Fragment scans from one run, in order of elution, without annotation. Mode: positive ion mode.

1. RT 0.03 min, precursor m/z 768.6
Top (50-100%): [212.0]
High (15-50%): [212.0 / 303.5 / 376.8 / 474.8]
Mid (4-15%): [53.8 / 56.6 / 60.2 / 84.7 / 84.8 / 94.7 / 95.9 / 141.7 / 183.1 / 189.2 / 261.3 / 389.6 / 394.9 / 474.9]

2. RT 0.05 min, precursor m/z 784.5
Top (50-100%): [392.8]
High (15-50%): [303.5 / 712.7]
Mid (4-15%): [70.6 / 318.8 / 490.8 / 588.7]

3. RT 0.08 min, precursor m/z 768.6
Top (50-100%): [376.8 / 474.8]
High (15-50%): [712.9]
Mid (4-15%): [55.6 / 62.2 / 64.7 / 67.5 / 70.2 / 74.1 / 77.4 / 81.4 / 87.6 / 88.1 / 117.3 / 136.1 / 153.8 / 163.3 / 257.1 / 349.7 / 392.6 / 394.9 / 491.8]

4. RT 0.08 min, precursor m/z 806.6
Top (50-100%): [414.8 / 512.8]
Mid (4-15%): [61.4 / 63.4 / 63.9 / 64.9 / 67.4 / 70.4 / 70.4 / 73.9 / 74.3 / 141.7 / 159.1 / 191.1 / 240.0 / 241.9 / 314.4 / 350.7 / 411.0 / 712.9 / 713.0 / 735.1 / 737.7]

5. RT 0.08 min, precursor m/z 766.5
Top (50-100%): [212.0]
High (15-50%): [212.0 / 303.5]
Mid (4-15%): [55.0 / 60.4 / 65.4 / 65.5 / 68.2 / 68.2 / 71.1 / 74.3 / 78.7 / 81.8 / 92.9 / 133.6 / 137.2 / 148.6 / 151.6 / 159.6 / 215.6 / 274.7 / 596.9 / 694.4]

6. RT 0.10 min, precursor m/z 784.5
Top (50-100%): [392.8]
Mid (4-15%): [303.5 / 490.8 / 713.0]

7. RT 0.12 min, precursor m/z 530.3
Top (50-100%): [212.0]
High (15-50%): [359.2]
Mid (4-15%): [65.4 / 65.4 / 74.3 / 77.5 / 90.0 / 133.1 / 136.2 / 358.9 / 362.2 / 431.2 / 473.9 / 485.3 / 530.4]

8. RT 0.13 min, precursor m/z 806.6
Top (50-100%): [414.8 / 512.8]
Mid (4-15%): [60.6 / 64.7 / 64.7 / 64.9 / 66.2 / 67.5 / 68.7 / 71.4 / 76.1 / 79.8 / 99.2 / 101.3 / 112.5 / 131.9 / 134.1 / 166.8 / 183.6 / 221.0 / 233.5 / 238.2 / 248.3 / 357.7 / 379.7 / 427.4 / 495.7 / 712.9 / 747.3 / 767.8]

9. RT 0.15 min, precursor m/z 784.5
Top (50-100%): [392.8]
Mid (4-15%): [303.5 / 490.8 / 588.7 / 712.5]

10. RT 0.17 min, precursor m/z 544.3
Top (50-100%): [211.9]
High (15-50%): [211.8 / 303.5]
Mid (4-15%): [64.7 / 70.5 / 99.0 / 122.2 / 125.9 / 279.3 / 281.0 / 320.5 / 530.1]

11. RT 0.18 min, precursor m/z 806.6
Top (50-100%): [414.8 / 512.8]
High (15-50%): [303.5]
Mid (4-15%): [57.0 / 62.2 / 62.2 / 64.7 / 67.5 / 70.3 / 97.1 / 118.7 / 164.1 / 178.3 / 197.9 / 216.1 / 220.7 / 298.6 / 419.5 / 712.7 / 712.7 / 760.7 / 761.1 / 764.1]

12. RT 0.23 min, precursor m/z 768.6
Top (50-100%): [376.8 / 474.8]
Mid (4-15%): [64.8 / 65.1 / 66.9 / 67.5 / 68.6 / 70.3 / 70.4 / 73.7 / 76.1 / 80.4 / 88.9 / 94.6 / 100.4 / 111.9 / 124.9 / 134.3 / 139.9 / 178.7 / 182.6 / 198.1 / 202.1 / 242.1 / 245.9 / 262.2 / 292.2 / 292.2 / 295.0 / 313.2 / 394.9 / 659.5 / 666.9 / 713.0 / 713.0 / 747.1]

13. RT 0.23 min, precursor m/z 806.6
Top (50-100%): [414.8 / 512.8]
Mid (4-15%): [73.2 / 73.6 / 73.7 / 102.9 / 110.9 / 113.5 / 132.4 / 144.0 / 159.3 / 165.3 / 219.1 / 227.6 / 230.7 / 244.0 / 279.6 / 290.5 / 302.2 / 313.9 / 448.6 / 523.3 / 525.2 / 604.9 / 713.1]

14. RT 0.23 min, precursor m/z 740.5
Top (50-100%): [212.0]
High (15-50%): [212.0 / 446.7 / 544.7]
Mid (4-15%): [85.0 / 89.1 / 190.8 / 303.5 / 311.9 / 373.2 / 488.8 / 584.1]

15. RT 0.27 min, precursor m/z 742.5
Top (50-100%): [212.0]
High (15-50%): [212.0]
Mid (4-15%): [54.1 / 57.9 / 59.9 / 62.6 / 64.3 / 65.3 / 72.8 / 77.8 / 78.4 / 80.4 / 81.1 / 83.9 / 103.0 / 119.1 / 155.0 / 160.8 / 191.4 / 216.7 / 288.6 / 302.5 / 303.5 / 320.7 / 368.8 / 369.8 / 694.0]

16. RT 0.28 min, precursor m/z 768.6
Top (50-100%): [376.8 / 474.8]
High (15-50%): [303.5 / 394.9 / 712.8]
Mid (4-15%): [64.7 / 64.8 / 67.2 / 76.8 / 80.4 / 138.8 / 164.9 / 307.0 / 341.1 / 589.1]

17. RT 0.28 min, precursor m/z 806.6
Top (50-100%): [414.8 / 512.8]
High (15-50%): [712.8]
Mid (4-15%): [59.0 / 59.2 / 62.3 / 64.9 / 67.6 / 70.4 / 76.9 / 78.0 / 84.2 / 88.1 / 88.3 / 100.6 / 113.5 / 116.1 / 123.3 / 144.2 / 145.0 / 148.5 / 159.1 / 184.2 / 189.9 / 194.2 / 218.9 / 312.6 / 436.3 / 496.1 / 555.8 / 647.2]

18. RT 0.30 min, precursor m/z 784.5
Top (50-100%): [392.8]
Mid (4-15%): [490.8 / 711.9]

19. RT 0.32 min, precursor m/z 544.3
Top (50-100%): [211.8]
High (15-50%): [211.8 / 303.5]
Mid (4-15%): [109.5]

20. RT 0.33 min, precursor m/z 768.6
Top (50-100%): [376.8 / 474.8]
High (15-50%): [303.5 / 394.9 / 713.0]
Mid (4-15%): [56.9 / 62.3 / 64.7 / 67.6 / 70.1 / 70.3 / 70.5 / 76.6 / 77.0 / 79.5 / 84.1 / 88.3 / 97.4 / 126.6 / 145.2 / 489.9 / 522.7 / 523.2]

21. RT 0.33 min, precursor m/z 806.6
Top (50-100%): [212.0 / 414.8]
High (15-50%): [212.0 / 303.5 / 512.8]
Mid (4-15%): [91.3 / 128.7 / 177.2 / 193.1 / 240.5 / 241.6 / 345.1 / 385.6]

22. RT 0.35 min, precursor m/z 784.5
Top (50-100%): [392.8]
Mid (4-15%): [56.2 / 64.1 / 93.9 / 191.8 / 196.4 / 303.5 / 490.8 / 713.0 / 772.0]

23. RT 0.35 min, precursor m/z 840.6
Top (50-100%): [212.0 / 212.0]
High (15-50%): [303.5]
Mid (4-15%): [60.5 / 63.0 / 65.5 / 65.8 / 68.2 / 70.4 / 70.5 / 89.0 / 131.4 / 134.1 / 190.2 / 199.3 / 219.6 / 236.0 / 236.2 / 289.9 / 451.9 / 546.7]

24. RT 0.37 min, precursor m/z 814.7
Top (50-100%): [211.8]
High (15-50%): [211.8 / 303.5]
Mid (4-15%): [57.2 / 57.4 / 63.7 / 67.7 / 70.6 / 70.6 / 73.5 / 77.0 / 80.6 / 84.3 / 88.4 / 95.4 / 125.7 / 137.2 / 162.0 / 216.0 / 220.3 / 307.3 / 364.5 / 372.9 / 674.1]

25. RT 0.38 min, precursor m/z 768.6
Top (50-100%): [376.8 / 474.8]
High (15-50%): [394.9]
Mid (4-15%): [67.4 / 67.6 / 70.6 / 77.0 / 84.3 / 95.2 / 95.3 / 95.7 / 100.4 / 218.4 / 407.7 / 445.1 / 490.1 / 643.1 / 713.0]

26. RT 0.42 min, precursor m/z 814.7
Top (50-100%): [211.8 / 211.8]
High (15-50%): [303.5]
Mid (4-15%): [70.7 / 82.7 / 84.5 / 85.1 / 91.7 / 104.1 / 109.7 / 124.9 / 137.7 / 142.0 / 201.8 / 264.1 / 304.2 / 348.3 / 357.2 / 749.1 / 756.8]

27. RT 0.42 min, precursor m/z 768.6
Top (50-100%): [212.0 / 376.8]
High (15-50%): [474.8]
Mid (4-15%): [58.1 / 70.0 / 303.5 / 394.9 / 669.4]

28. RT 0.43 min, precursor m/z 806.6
Top (50-100%): [414.8 / 512.8]
High (15-50%): [712.6]
Mid (4-15%): [57.1 / 64.7 / 64.8 / 67.5 / 67.5 / 67.6 / 67.6 / 70.4 / 73.6 / 77.4 / 78.3 / 97.4 / 106.4 / 110.0 / 127.7 / 166.0 / 218.9 / 245.4 / 247.5 / 260.7 / 772.7]

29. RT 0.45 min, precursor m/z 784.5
Top (50-100%): [392.8]
High (15-50%): [303.5 / 490.8 / 712.9]
Mid (4-15%): [54.7 / 88.7 / 89.1]

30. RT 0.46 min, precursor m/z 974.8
Top (50-100%): [212.0]
High (15-50%): [212.0 / 484.8]
Mid (4-15%): [124.0 / 147.2]

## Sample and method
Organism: Saccharomyces cerevisiae
Mass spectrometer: Q Exactive
Method: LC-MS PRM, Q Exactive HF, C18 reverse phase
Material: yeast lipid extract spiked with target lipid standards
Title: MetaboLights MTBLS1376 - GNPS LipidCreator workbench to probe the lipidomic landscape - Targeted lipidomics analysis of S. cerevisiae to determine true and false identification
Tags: GNPS Metabolomics MetaboLights
